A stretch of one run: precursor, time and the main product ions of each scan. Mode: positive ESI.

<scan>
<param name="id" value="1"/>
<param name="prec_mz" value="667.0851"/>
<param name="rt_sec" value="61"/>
<mz_values>623.0433 622.0317 578.8361 577.4793 539.9958 460.1717 294.8354 290.0768 136.0615</mz_values>
<intensity_values>189 999 57 47 103 61 52 55 78</intensity_values>
</scan>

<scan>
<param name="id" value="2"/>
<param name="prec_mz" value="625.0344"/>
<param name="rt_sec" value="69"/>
<mz_values>623.0332 622.0290 621.9243 559.0126 558.0137 541.0107 540.0063 478.9911 477.9872 475.9944 457.9825 455.9895 415.9669 413.9764 393.9717 353.9546 351.9607 333.9528 331.9550</mz_values>
<intensity_values>291 999 17 14 42 35 149 12 56 35 11 28 15 15 39 13 14 12 15</intensity_values>
</scan>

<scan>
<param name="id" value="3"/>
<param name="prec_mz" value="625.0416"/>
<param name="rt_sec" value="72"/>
<mz_values>623.0296 622.0281 559.0267 558.0156 541.0096 540.0062 478.9874 477.9899 475.9936 457.9839 455.9866 415.9704 413.9764 393.9726 353.9588 331.9538 311.9444 290.9250 289.9460</mz_values>
<intensity_values>273 999 10 57 26 170 11 68 33 12 36 21 19 39 13 20 11 13 13</intensity_values>
</scan>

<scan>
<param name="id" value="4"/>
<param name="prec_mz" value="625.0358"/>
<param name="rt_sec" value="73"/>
<mz_values>623.0308 622.0279 558.0175 541.0072 540.0059 478.9892 477.9873 475.9927 457.9853 455.9864 415.9715 413.9753 393.9722 391.9747 331.9513 289.9422</mz_values>
<intensity_values>250 999 52 25 149 12 53 32 14 39 21 20 37 10 13 20</intensity_values>
</scan>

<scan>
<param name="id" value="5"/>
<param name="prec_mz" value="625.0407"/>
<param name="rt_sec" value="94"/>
<mz_values>623.0317 622.0286 558.0176 541.0110 540.0053 477.9869 475.9928 455.9891 415.9740 413.9750 393.9716 351.9576 331.9528 291.9371 289.9395</mz_values>
<intensity_values>256 999 39 28 138 60 26 32 18 25 38 14 18 10 14</intensity_values>
</scan>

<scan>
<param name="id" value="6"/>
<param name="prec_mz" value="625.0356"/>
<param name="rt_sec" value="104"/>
<mz_values>623.0320 622.0289 621.8863 558.0164 541.0101 540.0049 478.9896 477.9873 475.9926 457.9857 455.9892 415.9692 413.9796 393.9700 354.9421 351.9605 349.9610 333.9512 331.9534 291.9392 289.9435 274.9302</mz_values>
<intensity_values>246 999 13 70 32 184 16 69 44 14 40 33 28 41 13 18 13 15 29 14 13 13</intensity_values>
</scan>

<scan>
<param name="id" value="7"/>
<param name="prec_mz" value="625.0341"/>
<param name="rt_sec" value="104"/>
<mz_values>623.0331 622.0293 558.0143 541.0115 540.0054 539.9480 478.9924 477.9897 475.9968 455.9866 415.9752 413.9759 393.9668 351.9549 331.9571 290.9230</mz_values>
<intensity_values>251 999 42 32 144 11 14 71 26 29 19 26 47 12 19 12</intensity_values>
</scan>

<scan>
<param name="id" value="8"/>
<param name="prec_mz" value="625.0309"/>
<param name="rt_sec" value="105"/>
<mz_values>625.0400 623.0330 622.0292 559.0261 558.0159 541.0076 540.0059 478.9861 477.9900 475.9952 457.9776 455.9884 415.9786 413.9760 393.9690 391.9758 353.9519 351.9603 333.9452 331.9521 289.9471 287.9490</mz_values>
<intensity_values>14 295 999 10 55 25 167 12 73 51 12 36 24 38 40 14 16 17 11 28 12 11</intensity_values>
</scan>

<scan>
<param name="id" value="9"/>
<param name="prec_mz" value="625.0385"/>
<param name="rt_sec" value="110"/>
<mz_values>623.0316 622.0292 621.9034 558.0237 541.0096 540.0043 477.9889 475.9929 457.9857 455.9883 415.9708 413.9743 393.9727 351.9566 331.9547</mz_values>
<intensity_values>268 999 14 40 39 120 55 36 11 18 21 24 24 13 16</intensity_values>
</scan>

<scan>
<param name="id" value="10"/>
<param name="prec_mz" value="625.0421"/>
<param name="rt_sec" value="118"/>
<mz_values>623.0312 622.0290 559.0272 558.0170 541.0125 540.0080 478.9881 477.9905 475.9949 457.9792 455.9894 415.9698 413.9753 393.9701 373.9609 353.9534 351.9607 331.9531 329.9586 290.9313 269.9367 125.9897</mz_values>
<intensity_values>279 999 16 73 36 167 21 73 53 12 34 31 33 46 12 13 18 24 22 13 10 14</intensity_values>
</scan>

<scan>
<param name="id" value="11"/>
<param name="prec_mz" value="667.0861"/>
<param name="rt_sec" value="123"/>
<mz_values>623.0299 622.0320 621.9761 477.9825 321.0546 175.0359 111.0856</mz_values>
<intensity_values>154 999 130 55 48 43 44</intensity_values>
</scan>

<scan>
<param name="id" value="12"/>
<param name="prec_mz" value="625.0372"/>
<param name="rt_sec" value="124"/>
<mz_values>623.0300 622.0286 558.0162 541.0129 540.0052 478.9861 477.9896 475.9946 455.9854 415.9767 413.9759 393.9691 351.9565 289.9418 269.9346 125.9923</mz_values>
<intensity_values>278 999 59 19 112 16 55 32 35 14 26 29 13 14 10 12</intensity_values>
</scan>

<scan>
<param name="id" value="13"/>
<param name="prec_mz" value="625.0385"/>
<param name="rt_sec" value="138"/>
<mz_values>623.0330 622.0308 558.0172 541.0086 540.0059 477.9895 475.9948 457.9834 455.9883 416.9579 415.9729 413.9741 393.9696 351.9625 349.9626 333.9534 331.9515 329.9573 291.9374 289.9423 245.9394</mz_values>
<intensity_values>261 999 54 29 175 62 37 18 18 13 25 19 56 16 11 12 19 11 12 12 10</intensity_values>
</scan>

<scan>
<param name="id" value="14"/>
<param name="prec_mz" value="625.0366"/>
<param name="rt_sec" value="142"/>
<mz_values>623.0317 622.0297 559.0289 558.0130 541.0082 540.0045 477.9917 475.9933 457.9819 456.9869 455.9839 416.9767 415.9747 413.9796 395.9669 393.9699 353.9569 351.9641 331.9540 290.9260 289.9409 248.9798</mz_values>
<intensity_values>290 999 13 45 38 191 94 49 22 12 34 11 27 28 11 38 16 16 33 10 10 11</intensity_values>
</scan>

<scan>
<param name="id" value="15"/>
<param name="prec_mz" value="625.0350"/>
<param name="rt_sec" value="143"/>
<mz_values>623.0316 622.0292 558.0176 541.0051 540.0074 478.9863 477.9909 475.9927 455.9862 415.9738 413.9779 393.9718 352.9333 351.9633 331.9528 309.9461 290.9313</mz_values>
<intensity_values>302 999 42 28 152 13 66 42 36 19 28 38 11 19 28 12 15</intensity_values>
</scan>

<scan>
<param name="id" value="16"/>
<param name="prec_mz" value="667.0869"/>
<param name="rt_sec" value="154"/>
<mz_values>623.0093 622.0261 621.9608 540.0059 478.9730 313.1476</mz_values>
<intensity_values>48 999 107 109 56 62</intensity_values>
</scan>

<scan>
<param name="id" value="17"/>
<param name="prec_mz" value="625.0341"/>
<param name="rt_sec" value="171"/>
<mz_values>623.0331 622.0278 558.0167 541.0113 540.0052 478.9876 477.9905 475.9941 457.9815 455.9828 415.9693 413.9807 393.9695 351.9600 331.9550 289.9429 247.9334</mz_values>
<intensity_values>239 999 57 34 132 15 60 41 11 25 18 19 26 19 21 16 10</intensity_values>
</scan>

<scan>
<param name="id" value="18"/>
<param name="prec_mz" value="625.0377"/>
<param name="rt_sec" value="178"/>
<mz_values>623.0352 622.0316 559.0225 558.0203 541.0109 540.0095 477.9889 475.9934 457.9808 455.9917 415.9709 413.9774 393.9719 353.9609 351.9579 331.9589 329.9551</mz_values>
<intensity_values>246 999 15 47 32 122 51 31 14 25 24 29 31 11 14 16 12</intensity_values>
</scan>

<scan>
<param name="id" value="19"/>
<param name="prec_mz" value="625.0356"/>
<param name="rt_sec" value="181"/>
<mz_values>623.0319 622.0275 558.0184 541.0088 540.0038 478.9872 477.9895 475.9922 457.9847 455.9870 415.9748 413.9722 395.9686 393.9743 373.9669 351.9633 331.9570 291.9355 289.9445 248.9804 125.9901</mz_values>
<intensity_values>300 999 62 25 134 10 61 26 11 32 32 19 12 36 13 14 17 11 15 10 15</intensity_values>
</scan>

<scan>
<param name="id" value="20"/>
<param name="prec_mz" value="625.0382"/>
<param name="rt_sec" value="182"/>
<mz_values>623.0345 622.0295 558.0182 541.0140 540.0065 477.9897 475.9950 455.9859 415.9738 413.9774 393.9706 351.9619 331.9522 287.9467 269.9351</mz_values>
<intensity_values>264 999 43 24 145 60 33 16 25 22 30 17 25 11 12</intensity_values>
</scan>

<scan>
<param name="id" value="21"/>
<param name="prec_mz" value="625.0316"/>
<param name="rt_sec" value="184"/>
<mz_values>623.0330 622.0288 558.0159 541.0046 540.0084 478.9926 477.9892 475.9909 455.9889 415.9729 413.9756 393.9693 373.9603 353.9532 351.9567 331.9544 290.9320 287.9470</mz_values>
<intensity_values>260 999 52 45 152 12 67 43 29 14 21 33 10 12 15 19 12 10</intensity_values>
</scan>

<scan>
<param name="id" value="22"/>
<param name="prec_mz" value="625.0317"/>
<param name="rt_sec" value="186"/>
<mz_values>623.0318 622.9227 622.0290 559.0190 558.0178 541.0071 540.0058 477.9868 475.9928 455.9857 415.9733 413.9779 395.9701 393.9712 331.9510 289.9451 125.9939</mz_values>
<intensity_values>277 13 999 11 51 29 159 53 43 37 25 21 11 41 26 14 12</intensity_values>
</scan>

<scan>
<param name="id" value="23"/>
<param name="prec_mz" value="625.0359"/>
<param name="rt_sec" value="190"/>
<mz_values>623.0319 622.0294 558.0148 541.0114 540.0053 478.9838 477.9872 475.9916 457.9860 455.9847 415.9706 413.9746 393.9695 373.9661 351.9559 333.9472 331.9556 291.9343</mz_values>
<intensity_values>245 999 47 36 165 13 65 43 10 35 31 29 37 12 18 10 25 10</intensity_values>
</scan>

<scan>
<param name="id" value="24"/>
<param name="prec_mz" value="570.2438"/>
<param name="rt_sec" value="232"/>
<mz_values>570.2419 568.2266 554.2917 553.2361 552.2339 534.2054 518.2789 516.2076 514.1678 436.1421 429.2549 374.2200 307.0929 301.1259 276.0373 245.1290 199.0736 187.1480 148.0014 144.0690 120.0779 84.0825</mz_values>
<intensity_values>999 62 34 42 117 42 34 46 48 33 80 34 35 50 36 35 33 39 81 42 32 33</intensity_values>
</scan>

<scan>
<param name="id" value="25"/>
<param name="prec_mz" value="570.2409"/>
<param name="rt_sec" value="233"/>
<mz_values>570.2398 553.2116 552.2198 537.2749 534.2294 519.1642 508.9065 508.7386 482.2289 471.7523 461.2832 461.2498 416.2098 322.1913 295.2077 243.1412 189.1282 148.0018 137.0796 115.0890</mz_values>
<intensity_values>999 34 114 26 61 25 24 22 23 26 23 23 26 26 24 31 28 57 26 27</intensity_values>
</scan>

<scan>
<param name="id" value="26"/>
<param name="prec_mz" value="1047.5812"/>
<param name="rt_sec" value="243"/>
<mz_values>1031.6013 538.2825 532.2957 530.2826 517.3119 516.3027 515.2880 514.2819 512.2648 498.2893 497.2712 496.2718 494.2552 482.2755 481.2790 480.2784 479.2621 478.2577 463.2711 462.2697 460.2461 355.2669</mz_values>
<intensity_values>44 65 96 61 54 125 75 281 66 154 60 225 82 112 306 999 61 212 61 195 129 59</intensity_values>
</scan>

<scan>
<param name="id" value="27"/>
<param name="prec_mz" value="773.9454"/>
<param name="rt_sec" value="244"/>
<mz_values>517.3036 516.2982 500.2904 499.2903 498.2882 483.2809 482.2796 481.2812 480.2776 464.2680 463.2706 462.2664 355.2633 337.2525 126.0217</mz_values>
<intensity_values>29 97 18 68 213 17 85 287 999 18 60 193 23 24 29</intensity_values>
</scan>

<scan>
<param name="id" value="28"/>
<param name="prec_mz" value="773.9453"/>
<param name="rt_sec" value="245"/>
<mz_values>517.3021 516.2978 500.2888 499.2893 498.2872 483.2788 482.2776 481.2794 480.2767 464.2656 463.2694 462.2665 355.2619 337.2520 126.0216</mz_values>
<intensity_values>26 79 18 66 221 16 84 297 999 19 63 206 27 24 39</intensity_values>
</scan>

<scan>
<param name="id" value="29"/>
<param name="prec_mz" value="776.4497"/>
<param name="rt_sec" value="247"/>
<mz_values>517.3014 516.2980 500.2909 499.2910 498.2872 483.2785 482.2793 481.2808 480.2771 464.2679 463.2694 462.2661 450.2690 355.2629 337.2518 126.0221</mz_values>
<intensity_values>30 85 21 74 239 17 92 322 999 20 68 211 11 27 30 34</intensity_values>
</scan>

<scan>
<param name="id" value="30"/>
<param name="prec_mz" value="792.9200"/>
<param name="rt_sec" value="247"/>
<mz_values>518.2231 516.2963 499.2846 498.2820 484.4213 482.2551 481.2768 481.2271 481.1566 480.2764 463.2556 462.2771 373.2735 355.2632 339.2530 337.2492 279.1516 126.0207 107.9965</mz_values>
<intensity_values>47 51 49 52 45 84 318 46 34 999 42 169 65 92 50 61 34 109 35</intensity_values>
</scan>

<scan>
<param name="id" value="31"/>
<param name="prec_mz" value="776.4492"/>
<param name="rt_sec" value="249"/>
<mz_values>517.3023 516.2975 500.2897 499.2904 498.2879 483.2818 482.2787 481.2808 480.2769 464.2662 463.2699 462.2658 355.2622 337.2523 126.0217</mz_values>
<intensity_values>24 76 23 70 218 16 94 310 999 18 67 207 28 26 38</intensity_values>
</scan>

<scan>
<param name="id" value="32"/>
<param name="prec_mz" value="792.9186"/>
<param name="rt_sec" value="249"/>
<mz_values>792.9211 765.9033 538.2777 498.2855 484.2724 482.3062 482.2701 481.2800 480.2780 480.2271 480.1734 463.2747 462.2667 450.2655 368.1771 356.2557 355.2572 338.2543 337.2635 295.2409 126.0234</mz_values>
<intensity_values>33 29 86 111 33 43 100 314 999 69 58 84 234 45 27 53 114 40 49 31 116</intensity_values>
</scan>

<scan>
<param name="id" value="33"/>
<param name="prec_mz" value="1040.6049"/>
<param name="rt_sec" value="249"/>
<mz_values>1036.5839 1034.5918 1033.6116 1032.5901 1032.5168 1031.5854 539.2706 538.2791 533.3239 518.3351 517.3003 516.2972 516.2398 515.2852 500.2807 499.2911 498.2844 483.2818 482.2809 481.2825 480.2742 462.2629</mz_values>
<intensity_values>55 120 223 390 87 640 54 370 81 57 122 372 56 52 61 132 203 67 147 380 999 99</intensity_values>
</scan>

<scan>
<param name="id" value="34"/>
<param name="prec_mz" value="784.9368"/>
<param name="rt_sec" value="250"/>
<mz_values>540.2838 539.2897 538.2778 533.3256 520.2778 518.3029 517.3018 516.3055 502.2626 500.2935 499.2936 498.2922 484.2466 483.2754 482.2834 481.2767 480.2771 463.2701 462.2665 461.2501 460.2167 126.0226</mz_values>
<intensity_values>98 90 391 44 31 38 70 141 27 51 100 397 28 65 98 334 999 56 245 37 27 90</intensity_values>
</scan>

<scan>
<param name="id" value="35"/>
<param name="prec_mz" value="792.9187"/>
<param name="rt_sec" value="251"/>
<mz_values>516.3019 500.2445 499.2988 499.2572 498.2817 482.2820 481.2862 480.2779 463.2754 462.2719 462.2011 426.1609 373.2827 355.2596 337.2474 279.1544 242.1658 176.1191 126.0203</mz_values>
<intensity_values>35 35 56 36 182 217 377 999 123 290 69 36 53 88 71 53 37 40 94</intensity_values>
</scan>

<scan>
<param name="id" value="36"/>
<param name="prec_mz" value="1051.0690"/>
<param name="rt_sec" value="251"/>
<mz_values>1033.6052 1032.6022 1031.5957 802.9177 801.8734 642.3126 540.3216 538.2765 533.2962 518.3104 517.2645 516.2982 514.2836 499.3054 499.2522 498.2823 481.2850 480.2771 464.2805 462.2649 355.2395</mz_values>
<intensity_values>96 54 90 36 40 44 35 97 52 79 47 86 55 38 36 129 152 999 37 119 43</intensity_values>
</scan>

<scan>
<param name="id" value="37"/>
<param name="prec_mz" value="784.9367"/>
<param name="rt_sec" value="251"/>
<mz_values>540.2687 539.2864 538.2814 534.3251 533.3047 518.3069 517.2893 516.2913 515.2977 514.2720 500.3134 499.2924 498.2850 497.2767 482.2850 481.2783 480.2792 478.2608 463.2676 462.2690 335.2459 126.0258</mz_values>
<intensity_values>43 79 323 40 39 25 77 149 38 36 23 68 347 36 55 320 999 27 59 210 23 44</intensity_values>
</scan>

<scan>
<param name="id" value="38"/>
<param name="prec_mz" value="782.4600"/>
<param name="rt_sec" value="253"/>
<mz_values>539.2878 538.2777 534.2656 533.3220 521.2758 520.2635 517.2886 516.2916 516.2473 501.2872 499.2947 498.2870 483.2622 482.2731 481.2808 480.2757 478.2731 464.2659 463.2713 462.2669 337.2519 126.0187</mz_values>
<intensity_values>59 373 27 78 40 34 89 129 36 26 51 317 37 81 357 999 34 34 112 166 37 73</intensity_values>
</scan>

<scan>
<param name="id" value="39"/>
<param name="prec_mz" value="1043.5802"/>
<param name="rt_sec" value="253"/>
<mz_values>1034.6138 1033.5936 1032.6008 1032.3947 1031.5928 1031.4646 540.2930 539.2908 538.2808 533.3251 532.2927 517.3044 516.2984 499.2826 498.2885 482.2830 481.2791 480.2762 480.2066 463.2762 462.2685 406.2181</mz_values>
<intensity_values>71 117 189 29 432 43 62 69 155 59 42 77 306 67 336 110 289 999 53 45 204 31</intensity_values>
</scan>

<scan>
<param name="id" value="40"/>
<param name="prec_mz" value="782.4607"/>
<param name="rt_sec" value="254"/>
<mz_values>540.2789 539.2756 538.2774 533.3278 521.2690 520.2631 518.3049 517.3052 516.3008 500.2831 499.2981 498.2850 484.3038 482.2782 481.2780 481.2234 480.2770 478.2576 463.2662 462.2629 355.2638 126.0200</mz_values>
<intensity_values>29 34 285 60 31 56 29 47 192 39 62 215 24 56 258 24 999 34 90 157 45 25</intensity_values>
</scan>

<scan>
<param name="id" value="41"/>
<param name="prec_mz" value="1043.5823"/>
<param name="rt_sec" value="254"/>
<mz_values>1034.5948 1033.5647 1032.5846 1031.5962 539.2831 538.2823 534.3271 533.3052 532.2894 518.3038 517.3028 516.2967 500.2915 499.2897 498.2887 498.2457 482.2779 481.2815 480.2760 480.2083 478.2689 462.2707</mz_values>
<intensity_values>69 147 361 467 136 337 47 51 125 55 204 275 57 111 367 70 177 383 999 75 59 215</intensity_values>
</scan>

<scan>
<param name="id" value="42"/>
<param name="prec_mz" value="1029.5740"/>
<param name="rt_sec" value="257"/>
<mz_values>517.2985 516.2978 514.2789 500.2911 499.2907 498.2877 496.2719 482.2802 481.2806 480.2768 478.2583 463.2695 462.2668 355.2621 337.2533 126.0206</mz_values>
<intensity_values>18 76 13 15 65 257 38 53 245 999 10 58 196 15 18 24</intensity_values>
</scan>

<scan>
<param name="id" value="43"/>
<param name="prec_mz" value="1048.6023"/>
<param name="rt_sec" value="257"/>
<mz_values>1033.5798 1032.6135 1031.5953 538.2817 534.2892 533.2979 532.2919 517.2900 516.3009 514.2850 499.2882 498.2894 496.2706 483.2758 482.2778 481.2845 480.2771 480.2121 479.2661 478.2566 463.2688 462.2648</mz_values>
<intensity_values>72 213 321 170 110 249 943 71 269 141 66 331 131 81 101 349 999 84 105 67 162 133</intensity_values>
</scan>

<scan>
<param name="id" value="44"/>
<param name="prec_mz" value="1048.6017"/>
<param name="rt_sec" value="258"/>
<mz_values>1048.5999 1032.5958 1031.6128 1031.5685 1029.5712 538.2733 536.2681 534.3008 533.3034 532.2923 531.3131 517.2972 516.2965 515.2806 514.2818 498.2849 497.2729 496.2739 481.2756 480.2785 479.2614 478.2736</mz_values>
<intensity_values>68 165 192 207 88 63 243 102 268 999 153 66 275 105 272 278 103 290 280 684 65 85</intensity_values>
</scan>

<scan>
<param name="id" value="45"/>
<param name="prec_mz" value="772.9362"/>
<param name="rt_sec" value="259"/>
<mz_values>520.2715 517.3013 516.2927 515.2896 514.2846 500.2887 499.2901 498.2843 497.2740 496.2735 482.2815 481.2794 480.2767 479.2604 478.2603 463.2691 462.2670 460.2504 353.2487 337.2526 335.2374 126.0216</mz_values>
<intensity_values>22 29 95 76 342 21 56 227 304 999 55 178 776 56 305 64 182 71 39 23 52 83</intensity_values>
</scan>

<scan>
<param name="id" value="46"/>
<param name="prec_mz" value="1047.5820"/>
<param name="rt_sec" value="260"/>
<mz_values>537.2678 536.2672 534.2943 533.2936 532.2911 531.3258 516.2846 515.2864 514.2827 514.2244 499.2959 498.2860 497.2770 496.2747 496.1989 481.2801 480.2770 479.2656 478.2627 462.2658 460.2549 271.2130</mz_values>
<intensity_values>60 253 103 167 672 52 100 327 697 55 111 263 341 999 67 184 500 258 748 66 74 52</intensity_values>
</scan>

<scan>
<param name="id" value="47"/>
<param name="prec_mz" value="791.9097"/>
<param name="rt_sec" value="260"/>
<mz_values>554.2725 552.2429 536.2662 533.2848 532.2856 531.3111 520.2842 515.3029 514.2994 500.2855 498.2828 497.2780 496.2711 481.2808 480.2766 479.2619 478.2634 462.2631 462.2106 335.2386 253.1998 126.0201</mz_values>
<intensity_values>92 94 208 94 199 121 131 75 233 75 246 160 999 291 895 183 383 354 92 136 93 253</intensity_values>
</scan>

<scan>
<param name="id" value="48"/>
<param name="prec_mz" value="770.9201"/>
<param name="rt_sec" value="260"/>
<mz_values>516.2897 515.2840 514.2817 499.2835 498.2771 497.2752 496.2717 482.2733 481.2793 480.2762 479.2664 478.2596 463.2670 462.2667 461.2518 460.2477 371.2614 355.2642 354.2513 353.2469 335.2385 126.0201</mz_values>
<intensity_values>35 34 130 29 145 275 999 25 84 323 46 171 30 77 16 54 21 15 14 33 26 48</intensity_values>
</scan>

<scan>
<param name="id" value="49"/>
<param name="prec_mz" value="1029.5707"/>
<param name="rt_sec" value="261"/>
<mz_values>1029.5721 516.2975 515.2899 514.2829 499.2856 498.2807 497.2765 496.2720 482.2804 481.2820 480.2773 479.2662 478.2621 463.2701 462.2668 461.2553 460.2516 371.2588 353.2473 337.2519 335.2359 126.0212</mz_values>
<intensity_values>20 42 31 101 34 162 294 999 21 96 369 45 143 52 165 13 39 14 20 12 14 33</intensity_values>
</scan>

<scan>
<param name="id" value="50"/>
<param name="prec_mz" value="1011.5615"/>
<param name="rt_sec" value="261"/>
<mz_values>623.3245 500.2852 499.2911 499.2249 498.2862 497.2763 496.2756 483.2717 482.2812 481.2744 480.2737 478.2713 478.2424 477.2344 463.2715 462.2733 450.2681 386.2019 373.2707 337.2390 335.2345 126.0246</mz_values>
<intensity_values>31 69 364 33 999 125 318 32 50 129 450 55 43 32 79 173 62 54 76 58 44 105</intensity_values>
</scan>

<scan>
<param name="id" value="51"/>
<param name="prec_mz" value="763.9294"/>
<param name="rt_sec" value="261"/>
<mz_values>515.2809 514.2964 501.3024 500.2822 499.3000 498.2899 497.7036 497.2726 496.2777 482.2782 481.2892 480.2780 479.2617 478.2514 463.2586 462.2643 462.2011 424.2393 355.2465 326.1482 254.2014 208.0701</mz_values>
<intensity_values>96 54 63 99 284 775 45 227 999 50 265 686 103 88 56 343 56 45 49 51 46 48</intensity_values>
</scan>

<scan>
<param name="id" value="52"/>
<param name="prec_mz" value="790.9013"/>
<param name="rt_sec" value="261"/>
<mz_values>552.2201 538.2908 536.2576 514.2883 499.2869 498.2773 497.2736 497.2194 496.2700 481.2877 480.2763 479.2682 478.2654 464.2758 463.2702 462.2687 460.2564 371.2552 353.2608 314.1349 271.2056 126.0215</mz_values>
<intensity_values>60 77 205 69 86 235 166 68 999 205 619 117 241 76 91 402 90 59 64 61 58 108</intensity_values>
</scan>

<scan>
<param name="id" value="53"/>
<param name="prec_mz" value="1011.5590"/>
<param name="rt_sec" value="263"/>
<mz_values>886.5593 884.5286 516.2890 514.2819 500.2811 499.2874 498.2858 497.2724 496.2726 481.2851 480.2768 479.2673 478.2629 468.2776 464.2783 463.2700 462.2680 460.2530 398.2049 353.2446 337.2511 126.0209</mz_values>
<intensity_values>28 32 21 38 28 93 402 259 999 60 277 37 155 35 17 42 139 48 19 26 18 27</intensity_values>
</scan>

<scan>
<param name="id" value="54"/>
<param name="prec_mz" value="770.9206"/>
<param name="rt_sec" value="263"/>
<mz_values>552.2198 538.2810 536.2737 516.2849 514.2877 499.2867 498.2850 497.2783 496.2736 481.2845 480.2762 479.2548 478.2569 463.2714 462.2655 450.2785 420.2259 386.2018 356.2630 353.2564 335.2420 126.0218</mz_values>
<intensity_values>62 117 83 93 132 73 190 399 999 181 507 102 213 131 278 54 48 67 46 50 57 92</intensity_values>
</scan>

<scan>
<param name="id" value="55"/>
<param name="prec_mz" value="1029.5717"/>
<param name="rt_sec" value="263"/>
<mz_values>1012.5645 1011.5685 992.5305 991.5485 884.5338 516.2996 514.2828 499.2846 498.2814 497.2744 496.2723 496.1870 482.2787 481.2792 480.2754 479.2679 478.2619 463.2679 462.2666 460.2517 126.0210</mz_values>
<intensity_values>12 19 12 16 10 13 30 39 152 334 999 17 16 51 181 36 123 25 83 33 18</intensity_values>
</scan>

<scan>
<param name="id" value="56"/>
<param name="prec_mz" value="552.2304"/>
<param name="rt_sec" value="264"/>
<mz_values>552.2297 537.2349 536.2346 535.2219 534.2178 524.2284 496.2709 460.2562 426.2467 422.0994 410.2352 353.2490 335.2364 307.2417 302.1429 206.1626 203.1786 161.1313 145.0966 126.0228</mz_values>
<intensity_values>999 29 104 71 305 37 33 51 50 33 29 80 51 69 30 46 29 59 35 90</intensity_values>
</scan>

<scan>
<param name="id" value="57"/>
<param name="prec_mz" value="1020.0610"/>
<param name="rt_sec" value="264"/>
<mz_values>1013.5851 1012.5724 1011.5678 1009.5560 994.5550 993.5547 992.5652 991.5332 886.5552 885.5396 884.5262 621.2769 514.2886 500.2813 499.2771 498.2796 497.2739 497.2120 496.2725 481.2753 480.2800 478.2572</mz_values>
<intensity_values>15 23 34 16 41 45 44 52 21 25 42 19 21 20 38 206 313 19 999 24 64 47</intensity_values>
</scan>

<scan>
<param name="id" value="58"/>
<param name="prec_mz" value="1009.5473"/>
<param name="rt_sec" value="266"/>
<mz_values>517.2977 516.2966 514.2856 500.2990 499.2923 498.2896 496.2728 482.2963 481.2828 480.2780 480.2202 479.2643 478.2616 466.2757 465.2884 464.2811 463.2702 463.2209 462.2672 460.2515 337.2456 335.2375</mz_values>
<intensity_values>68 405 154 93 276 944 315 112 143 752 79 65 243 62 276 813 256 60 999 154 94 55</intensity_values>
</scan>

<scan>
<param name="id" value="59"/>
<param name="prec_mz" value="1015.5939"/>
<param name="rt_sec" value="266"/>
<mz_values>1015.5995 518.3006 517.3000 516.2974 500.2900 499.2911 498.2878 496.2683 483.2825 482.2811 481.2806 480.2760 478.2591 466.2810 465.2819 464.2787 463.2689 462.2659 460.2491 338.2557 337.2498 319.2429</mz_values>
<intensity_values>18 22 76 240 57 167 573 20 13 70 204 668 18 11 42 168 334 999 13 21 74 14</intensity_values>
</scan>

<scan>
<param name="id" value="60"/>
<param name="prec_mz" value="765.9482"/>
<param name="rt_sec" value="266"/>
<mz_values>518.3005 517.3031 516.2994 501.2906 500.2916 499.2907 498.2875 498.1949 496.2704 483.2889 482.2766 481.2818 480.2770 478.2601 466.2818 465.2823 464.2763 463.2698 462.2666 338.2573 337.2523 319.2410</mz_values>
<intensity_values>39 108 356 15 61 236 729 13 22 14 76 176 665 13 15 43 157 292 999 35 98 12</intensity_values>
</scan>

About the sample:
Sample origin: Mus musculus
Mass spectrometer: maXis
Study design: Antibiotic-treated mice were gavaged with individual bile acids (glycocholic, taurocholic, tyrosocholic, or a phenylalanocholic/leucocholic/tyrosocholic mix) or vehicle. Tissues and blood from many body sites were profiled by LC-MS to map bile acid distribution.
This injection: background: antibiotic treated (ampicillin, vancomycin, neomycin, metronidazole); method: C18 reverse phase, ESI positive, maXis Impact HD; treatment: gavage of Tyrosocholic acid; health: healthy; extract: methanol-water (7:3); material: gall bladder
Data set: Antibiotic Mice All Tissue
